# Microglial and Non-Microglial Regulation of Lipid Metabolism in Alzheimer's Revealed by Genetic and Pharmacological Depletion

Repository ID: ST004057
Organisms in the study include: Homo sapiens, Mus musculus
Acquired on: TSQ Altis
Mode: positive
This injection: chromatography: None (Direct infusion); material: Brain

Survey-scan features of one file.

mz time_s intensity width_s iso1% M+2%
744.3 40 3.3e5 4 - -
962.8 40 3.3e5 4 - -
903.6 41 1.0e6 33 - -
582.9 41 4.7e5 22 - -
688.8 41 3.9e5 5 - -
666.7 41 3.8e5 23 - -
706.8 41 3.8e5 9 - -
898.0 41 3.7e5 4 - -
908.6 41 3.5e5 5 - -
625.0 41 3.4e5 6 - -
597.7 41 3.4e5 17 - -
744.5 41 6.7e5 6 - -
633.4 41 5.3e5 266 - -
905.7 41 4.8e5 4 - -
609.3 41 4.4e5 31 - -
730.9 41 4.1e5 6 - -
598.7 41 4.1e5 6 - -
583.5 41 3.9e5 7 - -
822.9 41 3.8e5 2 - -
577.6 41 3.5e5 13 - -
543.2 41 3.3e5 35 - -
903.2 42 5.9e5 11 - -
641.4 42 5.7e5 5 - -
642.7 42 5.0e5 12 - -
855.5 42 4.7e5 279 - -
569.1 42 4.6e5 4 - -
560.4 42 4.0e5 8 - -
748.1 42 3.9e5 12 - -
962.3 42 3.9e5 23 72 -
643.7 42 3.7e5 21 - -
640.4 42 3.5e5 24 - -
644.6 42 3.4e5 11 - -
581.0 42 3.3e5 5 - -
706.4 42 5.6e5 272 - -
554.4 42 4.1e5 30 - -
631.9 42 4.1e5 10 - -
731.6 42 3.9e5 15 - -
505.4 42 3.7e5 2 - -
944.4 43 4.5e5 4 - -
973.6 43 3.7e5 14 - -
845.8 43 3.4e5 4 - -
726.9 43 3.4e5 10 - -
803.5 43 6.9e5 20 - -
660.4 43 5.1e5 10 - -
735.0 43 4.8e5 4 - -
597.0 43 4.7e5 21 - -
716.5 43 4.3e5 275 - -
978.5 43 3.6e5 20 - -
628.8 43 3.4e5 4 - -
618.0 43 3.3e5 4 - -
553.0 44 4.4e5 16 - -
691.3 44 4.3e5 4 - -
557.0 44 4.0e5 12 - -
530.9 44 3.8e5 4 - -
658.9 44 3.8e5 8 - -
960.7 44 3.5e5 8 - -
995.0 44 3.4e5 4 - -
936.8 44 3.3e5 11 - -
834.6 44 7.3e5 21 - -
831.5 44 4.9e5 21 - -
724.8 44 4.7e5 4 - -
844.5 44 4.5e5 17 - -
553.8 44 4.2e5 10 - -
700.0 44 4.1e5 4 - -
529.6 44 3.7e5 4 - -
881.9 44 3.7e5 6 - -
857.5 44 3.5e5 289 - -
843.6 44 3.3e5 5 - -
751.5 45 5.3e5 266 - -
568.4 45 4.4e5 26 - -
878.6 45 4.1e5 29 - -
728.6 45 3.8e5 11 - -
683.7 45 3.5e5 6 - -
665.8 45 3.5e5 4 - -
610.8 45 3.4e5 15 - -
583.8 45 3.4e5 14 - -
974.7 45 3.4e5 14 - -
540.9 45 3.3e5 13 - -
537.3 45 1.1e6 21 - -
746.1 45 5.3e5 6 - -
891.5 45 4.9e5 260 - -
539.3 45 4.6e5 26 - -
874.3 45 4.2e5 6 - -
703.8 45 4.1e5 5 - -
601.3 45 4.0e5 260 - -
594.2 45 3.9e5 19 - -
865.5 45 3.8e5 23 - -
604.4 45 3.7e5 272 - -
559.5 45 3.7e5 5 - -
883.3 45 3.6e5 6 - -
893.6 45 3.4e5 258 - -
666.3 45 3.3e5 10 - -
625.3 46 4.4e5 262 - -
985.8 46 3.7e5 13 - -
921.5 46 3.6e5 322 - -
629.4 46 3.5e5 11 - -
963.1 46 3.4e5 6 - -
567.3 46 6.5e5 14 - -
553.3 46 4.8e5 15 - -
731.3 46 4.5e5 6 - -
822.9 46 4.2e5 7 77 -
787.7 46 4.1e5 6 - -
645.3 46 3.9e5 21 - -
861.5 46 3.7e5 19 - -
939.6 46 3.3e5 26 - -
628.5 46 3.3e5 9 - -
747.4 47 6.7e5 9 - -
749.7 47 5.6e5 10 - -
532.7 47 4.2e5 5 - -
536.3 47 3.9e5 26 - -
650.6 47 3.7e5 4 - -
919.6 47 3.3e5 11 - -
513.3 47 6.2e5 7 - -
844.5 47 4.5e5 12 - -
668.3 47 4.1e5 265 - -
962.7 47 3.8e5 3 - -
688.4 47 3.8e5 8 - -
515.2 47 3.7e5 25 - -
873.5 47 3.6e5 278 - -
603.0 47 3.4e5 4 - -
595.3 48 7.6e5 17 - -
713.4 48 5.4e5 27 - -
943.5 48 5.3e5 18 - -
661.2 48 4.8e5 4 - -
942.3 48 4.1e5 263 - -
663.4 48 3.5e5 260 - -
853.2 48 3.5e5 4 - -
941.4 48 3.3e5 2 - -
780.3 48 6.6e5 7 - -
809.8 48 6.2e5 6 - -
554.7 48 4.2e5 6 - -
558.6 48 4.1e5 12 - -
564.3 48 3.8e5 29 - -
568.0 48 3.7e5 9 - -
632.9 48 3.6e5 8 - -
961.7 48 3.6e5 4 - -
763.0 49 5.5e5 3 - -
911.5 49 4.0e5 30 - -
515.0 49 3.9e5 12 - -
608.7 49 3.8e5 5 - -
856.9 49 3.7e5 9 - -
847.5 49 5.5e5 282 - -
535.4 49 5.4e5 4 - -
534.4 49 4.3e5 10 - -
909.5 49 3.6e5 10 - -
987.6 49 3.3e5 8 - -
657.4 50 7.2e5 259 - -
870.6 50 4.8e5 19 88 -
805.0 50 4.6e5 3 - -
872.5 50 4.2e5 277 - -
544.8 50 3.5e5 5 - -
951.7 50 3.4e5 6 - -
726.4 50 6.3e5 256 - -
962.2 50 3.8e5 4 - -
581.1 50 3.5e5 17 - -
974.4 50 3.4e5 267 - -
808.6 51 6.7e5 7 - -
561.2 51 5.3e5 16 - -
688.8 51 3.9e5 12 - -
559.7 51 3.9e5 10 - -
882.5 51 3.6e5 265 - -
637.9 51 3.4e5 4 - -
860.9 51 3.4e5 7 - -
779.7 51 5.1e5 7 - -
904.8 51 4.5e5 8 - -
863.5 51 4.1e5 252 - -
806.3 52 5.8e5 4 - -
560.6 52 4.4e5 16 - -
938.5 52 4.0e5 261 - -
609.3 52 3.9e5 12 - -
610.2 52 3.6e5 5 - -
889.4 52 3.5e5 15 - -
959.4 52 3.4e5 255 - -
599.6 52 3.9e5 14 - -
675.4 52 3.5e5 267 - -
615.4 53 5.5e5 9 - -
889.8 53 5.2e5 5 - -
559.4 53 4.5e5 8 - -
535.0 53 4.1e5 9 - -
663.7 53 3.7e5 4 - -
888.9 53 3.7e5 13 - -
786.0 53 3.4e5 4 - -
597.3 53 3.3e5 4 - -
900.5 53 5.8e5 38 - -
898.4 53 5.0e5 5 - -
684.6 53 4.7e5 7 - -
618.5 53 4.5e5 270 - -
855.7 53 3.5e5 4 - -
885.5 53 3.3e5 278 - -
571.0 54 4.1e5 3 - -
831.1 54 3.7e5 3 - -
518.1 54 3.4e5 8 - -
509.3 54 1.3e6 11 - -
508.4 54 7.0e5 6 - -
699.4 54 5.0e5 250 - -
702.5 54 4.6e5 258 - -
533.0 54 3.4e5 3 - -
773.7 55 5.0e5 11 - -
689.5 55 4.8e5 11 - -
690.6 55 4.4e5 248 - -
691.5 55 4.3e5 258 - -
570.3 55 4.0e5 10 - -
895.5 55 4.0e5 294 - -
960.3 55 3.8e5 255 - -
549.3 55 3.6e5 9 - -
843.4 55 3.6e5 257 - -
596.5 55 3.4e5 6 - -
715.3 55 4.6e5 248 - -
986.7 55 3.6e5 249 - -
719.4 55 3.5e5 255 - -
511.0 55 3.3e5 13 - -
696.4 56 1.4e6 7 - -
951.4 56 4.9e5 6 74 -
576.6 56 4.4e5 10 - -
698.3 56 4.1e5 251 - -
916.5 56 3.9e5 12 - -
729.4 56 3.7e5 261 - -
728.4 56 3.6e5 261 - -
639.5 56 3.6e5 8 - -
745.2 56 3.6e5 251 - -
685.0 56 3.5e5 247 - -
894.2 56 3.5e5 4 - -
600.9 56 3.5e5 6 - -
601.8 56 3.4e5 4 - -
624.5 56 3.4e5 251 - -
827.4 56 6.7e5 6 - -
532.4 56 4.2e5 6 - -
572.4 56 3.7e5 6 - -
748.9 56 3.4e5 3 - -
519.2 57 8.9e5 27 - -
846.5 57 4.5e5 286 - -
555.3 57 4.4e5 14 - -
593.1 57 4.1e5 16 - -
687.4 57 4.1e5 255 - -
733.6 57 3.5e5 255 - -
703.3 57 3.4e5 264 - -
727.3 57 3.4e5 247 - -
684.3 57 3.4e5 3 - -
530.3 57 5.8e5 5 - -
554.4 57 4.5e5 13 - -
844.1 57 4.4e5 247 - -
989.6 57 4.2e5 250 - -
570.5 57 4.1e5 26 - -
980.5 57 3.8e5 263 - -
961.8 57 3.7e5 254 - -
638.7 57 3.6e5 5 - -
940.5 57 3.5e5 268 - -
558.2 57 3.3e5 7 - -
996.5 57 3.3e5 282 - -
561.1 58 5.3e5 5 - -
551.3 58 5.2e5 26 - -
874.3 58 4.7e5 251 - -
721.5 58 4.6e5 18 - -
981.2 58 4.0e5 13 78 -
610.3 58 3.7e5 245 - -
567.5 58 3.6e5 4 - -
904.4 58 5.0e5 251 - -
533.4 58 4.1e5 7 - -
750.0 58 4.1e5 256 - -
944.2 58 4.0e5 247 - -
870.4 58 3.9e5 251 - -
685.6 58 3.7e5 267 - -
536.9 58 3.5e5 4 - -
935.6 58 3.3e5 11 - -
709.5 59 5.9e5 4 - -
707.5 59 5.5e5 263 - -
708.5 59 5.1e5 272 - -
914.7 59 4.2e5 8 - -
649.4 59 4.2e5 252 - -
563.2 59 4.1e5 12 - -
731.3 59 3.9e5 286 - -
653.4 59 3.5e5 260 - -
592.2 59 3.5e5 22 - -
552.4 59 3.4e5 8 - -
678.5 59 3.4e5 10 - -
783.5 59 2.0e6 2 - -
631.3 59 8.5e5 263 - -
629.4 59 7.0e5 244 - -
630.3 59 5.6e5 247 - -
778.9 59 4.5e5 245 - -
639.3 59 4.4e5 297 - -
583.2 59 4.3e5 15 - -
828.5 59 4.1e5 280 - -
941.5 59 3.4e5 256 - -
911.3 59 3.3e5 246 - -
746.5 60 1.0e6 247 - -
745.5 60 9.6e5 253 - -
688.1 60 3.4e5 251 - -
666.4 60 3.3e5 263 - -
909.4 60 4.3e5 248 - -
907.5 60 3.7e5 293 - -
864.6 60 3.4e5 249 - -
641.8 60 3.4e5 261 - -
995.6 60 3.4e5 248 - -
753.8 301 3.9e5 244 - -
844.6 303 3.8e5 254 - -
773.5 303 5.7e5 290 - -
731.7 305 3.3e5 251 - -
936.7 306 4.0e5 3 - -
669.6 307 3.7e5 6 - -
836.7 307 3.9e5 7 - -
902.6 309 5.9e5 5 90 -
730.7 311 4.0e5 24 - -
806.0 311 3.9e5 8 - -
603.6 311 5.1e5 25 - -
948.7 312 4.5e5 275 - -
877.2 314 3.6e5 6 - -
689.1 314 3.3e5 271 - -
630.4 315 3.4e5 17 - -
952.5 315 4.4e5 266 - -
601.5 315 3.6e5 12 - -
605.0 315 3.3e5 257 - -
981.4 317 3.7e5 5 - -
710.5 318 8.0e5 3 - -
904.4 319 3.4e5 9 - -
684.8 319 3.5e5 10 - -
897.5 319 3.5e5 85 - -
705.3 319 3.3e5 15 - -
830.5 320 4.2e5 273 - -
943.6 322 7.5e5 17 79 -
639.4 322 4.3e5 9 53 -
745.7 323 3.4e5 14 - -
748.3 323 3.7e5 6 61 -
852.5 325 5.2e5 274 - -
955.5 326 3.5e5 15 - -
915.5 327 4.0e5 309 49 -
751.7 327 4.6e5 10 - -
870.5 329 4.1e5 31 - -
643.5 330 5.3e5 3 - -
966.7 331 4.0e5 17 - -
746.1 331 4.0e5 13 - -
864.5 332 3.5e5 44 - -
652.4 334 4.3e5 30 - -
820.3 334 3.9e5 6 - -
710.5 334 3.8e5 6 - -
748.7 334 3.5e5 38 - -
997.6 335 3.3e5 295 - -
609.5 335 4.2e5 10 - -
625.4 336 4.0e5 58 - -
901.7 336 3.5e5 36 - -
904.6 336 3.5e5 22 - -
617.5 337 4.9e5 4 51 -
862.5 338 5.9e5 6 66 -
601.3 338 3.4e5 10 - -
751.5 339 5.1e5 14 - -
959.5 340 4.9e5 4 - -
961.6 340 3.3e5 50 - -
870.0 341 5.3e5 6 - -
871.4 341 4.1e5 28 - -
648.4 342 6.7e5 12 59 -
647.1 342 4.3e5 3 - -
611.1 343 4.1e5 6 - -
899.5 343 4.0e5 316 - -
899.0 343 3.6e5 6 - -
710.4 343 3.5e5 12 - -
674.3 343 6.2e5 4 - -
880.4 344 3.4e5 51 - -
977.5 345 3.3e5 9 - -
861.5 346 6.0e5 3 - -
706.5 346 3.3e5 51 - -
746.9 347 3.8e5 3 - -
828.2 347 3.7e5 13 - -
638.4 347 3.5e5 14 - -
746.3 349 5.0e5 46 - -
831.5 349 4.7e5 30 - -
831.0 349 3.5e5 6 - -
859.6 352 5.2e5 3 - -
734.5 352 9.3e5 59 - -
931.8 352 9.0e5 3 - -
732.5 352 3.6e5 24 - -
696.4 355 1.5e6 3 - -
778.8 355 4.4e5 21 - -
603.6 355 3.4e5 54 - -
844.2 355 3.4e5 4 - -
621.4 355 3.4e5 14 - -
631.1 356 7.8e5 7 - -
834.6 356 6.8e5 17 - -
733.9 356 3.3e5 14 - -
700.1 356 4.8e5 6 - -
826.5 357 6.0e5 9 - -
635.4 357 3.5e5 21 - -
759.3 358 4.4e5 10 - -
746.7 359 4.5e5 7 - -
638.8 359 3.3e5 6 - -
828.6 360 4.0e5 5 - -
773.5 360 3.7e5 10 - -
956.6 360 3.3e5 14 - -
672.5 361 3.7e5 21 - -
898.5 362 4.3e5 42 - -
731.3 362 3.5e5 9 - -
689.4 363 5.2e5 10 - -
916.6 363 3.9e5 31 - -
688.5 363 3.9e5 14 - -
641.9 364 3.5e5 15 - -
786.6 364 7.0e5 334 - -
887.2 365 3.7e5 14 - -
662.2 366 4.8e5 5 50 -
920.1 366 3.8e5 12 - -
888.5 367 4.4e5 17 - -
748.5 367 4.0e5 40 - -
